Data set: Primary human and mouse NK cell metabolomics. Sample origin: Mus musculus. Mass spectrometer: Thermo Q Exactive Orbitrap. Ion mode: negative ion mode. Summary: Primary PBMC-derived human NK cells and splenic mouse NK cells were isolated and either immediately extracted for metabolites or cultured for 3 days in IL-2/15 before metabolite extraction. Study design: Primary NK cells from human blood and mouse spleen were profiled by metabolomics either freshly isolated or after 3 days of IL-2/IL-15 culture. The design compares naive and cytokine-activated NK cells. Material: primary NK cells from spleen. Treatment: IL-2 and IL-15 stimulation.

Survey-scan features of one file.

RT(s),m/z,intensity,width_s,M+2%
16,186.965,9.9e3,28,-
21,416.186,1.2e4,51,-
24,91.077,2.1e4,65,-
24,132.938,7.9e3,15,-
26,182.974,3.1e4,18,-
26,312.145,1.0e4,26,-
26,215.165,9.7e3,38,-
29,112.022,9.1e3,20,-
32,312.993,9.6e3,41,-
32,253.119,7.5e3,18,-
34,211.061,1.4e4,35,-
34,298.914,9.6e3,43,-
34,271.155,9.3e3,25,-
34,219.087,8.9e3,15,-
34,138.987,6.6e3,25,-
37,289.166,1.1e4,26,-
37,422.172,8.1e3,15,-
39,182.898,1.7e4,23,-
39,312.161,8.6e3,28,-
39,182.937,7.7e3,15,-
42,153.066,1.2e4,33,-
42,146.987,9.4e3,20,-
44,294.135,1.3e4,25,-
44,98.979,1.0e4,15,-
44,363.166,1.0e4,33,-
44,366.036,9.9e3,20,-
44,357.156,8.4e3,20,-
47,114.935,1.6e4,48,-
47,396.134,1.3e4,15,-
47,355.098,1.0e4,32,-
47,94.983,1.0e4,12,-
47,191.107,9.3e3,38,-
47,162.076,8.0e3,30,-
49,653.051,1.5e4,35,-
52,196.097,1.5e4,54,-
52,513.025,1.1e4,18,-
52,186.157,9.3e3,15,-
52,162.947,8.6e3,23,-
54,94.992,1.2e4,64,-
54,194.082,1.2e4,33,-
